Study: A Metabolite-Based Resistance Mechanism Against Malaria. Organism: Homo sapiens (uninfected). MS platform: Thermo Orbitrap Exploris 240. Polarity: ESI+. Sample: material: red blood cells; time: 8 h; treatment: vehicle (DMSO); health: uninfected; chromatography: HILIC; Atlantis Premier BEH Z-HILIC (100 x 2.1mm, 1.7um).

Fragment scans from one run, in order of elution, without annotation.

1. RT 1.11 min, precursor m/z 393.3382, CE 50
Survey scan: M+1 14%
76.878 25
250.158 37
251.167 43
322.254 100
346.283 25

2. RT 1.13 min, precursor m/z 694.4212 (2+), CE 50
193.802 93
272.873 83
279.669 85
435.892 100
1243.622 100

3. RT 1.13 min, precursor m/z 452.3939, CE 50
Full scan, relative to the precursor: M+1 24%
65.759 87
89.060 100
253.293 87
388.867 86

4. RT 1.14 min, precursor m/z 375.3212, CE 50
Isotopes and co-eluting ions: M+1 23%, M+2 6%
303.386 100
353.471 93

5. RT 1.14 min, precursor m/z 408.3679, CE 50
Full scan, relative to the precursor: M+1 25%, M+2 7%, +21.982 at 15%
60.495 85
65.464 82
71.530 93
85.074 82
89.742 91
160.316 75
192.466 82
357.404 100
398.326 89

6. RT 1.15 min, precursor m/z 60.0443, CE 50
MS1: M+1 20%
42.034 1
43.018 35
60.044 100

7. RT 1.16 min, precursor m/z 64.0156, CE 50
40.446 77
45.794 91
47.210 79
50.300 77
51.591 78
55.243 98
56.767 100
57.192 76
59.690 79
62.407 83

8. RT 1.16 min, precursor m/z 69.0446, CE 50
58.766 17
69.045 100

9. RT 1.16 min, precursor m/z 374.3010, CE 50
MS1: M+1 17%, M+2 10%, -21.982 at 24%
73.437 76
73.878 100
359.064 88

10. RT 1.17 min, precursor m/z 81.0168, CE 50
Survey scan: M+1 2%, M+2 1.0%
42.034 3
63.006 10
65.993 25
81.017 100

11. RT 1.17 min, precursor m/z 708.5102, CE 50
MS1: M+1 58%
103.907 8
227.857 7
251.046 9
327.078 69
383.141 59
439.203 52
495.266 100
497.107 7
551.329 83
607.388 37

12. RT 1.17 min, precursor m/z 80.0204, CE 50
42.034 49
62.010 41
62.014 75
63.998 100
64.997 51
65.001 71
80.020 94

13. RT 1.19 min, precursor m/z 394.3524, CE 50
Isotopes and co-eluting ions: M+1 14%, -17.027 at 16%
61.039 93
130.168 93
134.096 94
184.945 100
226.813 89

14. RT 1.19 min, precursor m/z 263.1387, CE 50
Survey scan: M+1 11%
60.081 94
96.130 83
115.144 96
180.166 75
204.067 100

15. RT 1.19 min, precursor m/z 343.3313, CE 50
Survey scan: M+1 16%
94.786 74
101.976 100
147.395 81
259.821 91
285.409 82

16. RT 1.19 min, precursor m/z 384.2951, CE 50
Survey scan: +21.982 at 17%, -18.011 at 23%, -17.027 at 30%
59.049 100
144.968 48
286.339 55
327.778 59

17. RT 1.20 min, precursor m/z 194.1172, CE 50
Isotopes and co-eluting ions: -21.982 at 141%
46.294 25
51.360 20
117.199 19
135.044 100
170.533 20
177.286 20
194.118 41

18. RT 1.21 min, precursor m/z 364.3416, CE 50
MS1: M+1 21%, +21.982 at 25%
59.753 87
60.369 87
85.176 87
111.818 82
133.467 84
175.686 77
198.604 85
214.064 85
235.617 100
311.862 77

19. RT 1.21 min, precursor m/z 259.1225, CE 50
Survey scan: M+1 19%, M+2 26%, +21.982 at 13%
59.810 33
61.877 32
68.668 33
69.452 35
167.074 100
192.695 34
193.298 34

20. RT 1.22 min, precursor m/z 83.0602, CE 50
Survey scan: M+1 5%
42.034 100
83.060 21

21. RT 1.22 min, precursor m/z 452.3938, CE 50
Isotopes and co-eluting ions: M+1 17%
53.690 100
73.452 84
150.518 96
191.121 88
201.396 77
202.333 99

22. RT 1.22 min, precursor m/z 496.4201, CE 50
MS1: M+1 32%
59.810 80
83.492 81
171.123 79
176.291 100
184.074 90

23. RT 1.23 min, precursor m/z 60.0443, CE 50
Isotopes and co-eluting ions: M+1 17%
42.034 1
43.018 35
60.044 100

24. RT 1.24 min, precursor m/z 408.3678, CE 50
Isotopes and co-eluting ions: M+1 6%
55.275 82
102.882 94
171.198 81
175.720 97
228.424 96
303.806 100

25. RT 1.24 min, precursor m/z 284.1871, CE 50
63.550 87
75.223 98
83.956 94
86.106 100
90.672 96

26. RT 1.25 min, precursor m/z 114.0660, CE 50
41.925 8
44.049 69
72.081 20
86.071 11
114.066 100

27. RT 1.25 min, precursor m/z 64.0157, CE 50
46.666 100
51.219 99

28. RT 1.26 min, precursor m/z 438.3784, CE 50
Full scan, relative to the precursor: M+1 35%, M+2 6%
72.185 64
89.060 100
122.862 73
161.741 56
173.542 51
239.079 60

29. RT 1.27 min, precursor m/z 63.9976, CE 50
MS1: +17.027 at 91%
63.998 100

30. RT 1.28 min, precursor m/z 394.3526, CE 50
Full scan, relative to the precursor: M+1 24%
89.060 55
115.283 44
174.328 46
184.552 38
277.729 39
394.347 100

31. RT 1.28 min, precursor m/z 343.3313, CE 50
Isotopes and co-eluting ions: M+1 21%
55.223 100
59.486 89
59.746 82
82.374 92
86.252 97
94.707 98

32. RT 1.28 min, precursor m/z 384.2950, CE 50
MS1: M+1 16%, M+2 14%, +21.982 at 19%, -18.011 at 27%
59.049 100
77.655 61

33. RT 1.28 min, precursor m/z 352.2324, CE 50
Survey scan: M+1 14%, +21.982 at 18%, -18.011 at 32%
61.118 88
82.996 93
91.757 88
117.214 85
165.413 100
181.342 87
187.008 88

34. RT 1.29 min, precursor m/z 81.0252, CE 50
42.034 8
49.041 4
63.006 54
64.014 8
64.986 4
65.993 100

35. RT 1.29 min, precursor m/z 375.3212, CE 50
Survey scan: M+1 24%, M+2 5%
50.306 75
69.066 76
84.671 88
100.360 78
111.117 100
229.213 82

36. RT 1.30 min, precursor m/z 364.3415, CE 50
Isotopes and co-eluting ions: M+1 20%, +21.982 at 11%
54.454 100
57.151 78
62.178 71
77.599 72
105.379 74
126.580 75
133.533 76
160.720 90
185.178 96
221.861 76

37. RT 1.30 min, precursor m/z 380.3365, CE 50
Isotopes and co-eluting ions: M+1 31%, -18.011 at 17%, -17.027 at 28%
52.136 100
54.511 99
58.786 84
216.181 85

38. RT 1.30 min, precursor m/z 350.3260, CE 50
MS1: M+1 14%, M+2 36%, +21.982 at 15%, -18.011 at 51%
92.073 94
106.063 95
112.953 92
181.018 100

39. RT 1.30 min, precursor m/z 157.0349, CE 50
41.674 84
65.880 100
69.057 80
80.655 71
95.103 81
122.315 77

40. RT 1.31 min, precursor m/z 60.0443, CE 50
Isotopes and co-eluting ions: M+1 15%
42.034 1
43.018 35
60.044 100

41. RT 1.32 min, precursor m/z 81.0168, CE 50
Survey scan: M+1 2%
42.034 5
63.006 10
64.014 3
65.994 20
81.017 100

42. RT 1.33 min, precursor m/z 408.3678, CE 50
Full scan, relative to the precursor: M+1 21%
53.332 100
55.405 81
95.694 77
103.144 77
112.998 88
358.411 96

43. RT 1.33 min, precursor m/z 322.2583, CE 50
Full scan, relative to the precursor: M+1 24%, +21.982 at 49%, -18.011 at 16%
59.991 98
73.079 91
195.891 100

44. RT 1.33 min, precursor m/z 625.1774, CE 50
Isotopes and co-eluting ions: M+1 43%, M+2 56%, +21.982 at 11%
179.160 25
268.160 33
491.134 31
492.130 26
493.138 100
506.144 45
551.141 48
552.151 56
565.153 57
625.170 48

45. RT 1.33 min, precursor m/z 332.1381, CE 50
58.065 41
91.054 100
240.268 23

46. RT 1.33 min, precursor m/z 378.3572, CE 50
55.753 100
62.169 94
80.563 93
95.242 90
138.125 91
150.545 93
174.312 93
296.422 96

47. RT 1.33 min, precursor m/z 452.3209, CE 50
89.060 100
108.126 67
347.237 64
357.005 66

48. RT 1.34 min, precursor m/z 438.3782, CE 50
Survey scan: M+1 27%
69.314 49
89.060 100
93.636 46
106.208 43
113.372 49
115.298 51
188.357 41
191.435 46

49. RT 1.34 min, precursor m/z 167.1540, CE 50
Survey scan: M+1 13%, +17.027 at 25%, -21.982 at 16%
75.146 12
167.154 100

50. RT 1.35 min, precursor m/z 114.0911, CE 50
44.049 100
114.091 74

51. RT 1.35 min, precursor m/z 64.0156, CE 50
41.372 99
47.792 100

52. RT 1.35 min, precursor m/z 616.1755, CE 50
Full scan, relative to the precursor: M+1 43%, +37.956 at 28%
249.841 18
483.126 26
497.143 67
498.149 100
555.751 17
557.164 87
616.174 83

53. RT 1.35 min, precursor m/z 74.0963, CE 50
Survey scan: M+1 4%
46.065 10
74.096 100

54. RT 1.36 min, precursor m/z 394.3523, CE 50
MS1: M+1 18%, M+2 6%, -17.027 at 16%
92.068 38
183.796 38
325.247 42
394.349 100

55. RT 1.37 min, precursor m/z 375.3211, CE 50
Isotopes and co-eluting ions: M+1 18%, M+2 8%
62.367 84
115.326 99
306.603 100

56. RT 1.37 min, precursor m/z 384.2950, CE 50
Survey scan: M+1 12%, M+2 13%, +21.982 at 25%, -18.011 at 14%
50.155 63
59.049 100
88.919 55
144.511 57
215.282 60

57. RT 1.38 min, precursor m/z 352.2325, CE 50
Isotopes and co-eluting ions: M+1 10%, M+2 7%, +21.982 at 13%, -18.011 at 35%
52.317 100
55.526 86
56.936 78
79.101 91
98.764 91
158.248 81
257.502 83

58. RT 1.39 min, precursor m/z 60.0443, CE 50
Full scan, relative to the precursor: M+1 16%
42.034 2
43.018 34
60.044 100

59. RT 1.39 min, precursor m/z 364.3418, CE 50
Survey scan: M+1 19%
88.502 98
104.146 92
197.303 100

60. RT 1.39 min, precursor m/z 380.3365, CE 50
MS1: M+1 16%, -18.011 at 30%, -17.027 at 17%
52.607 100
56.679 94
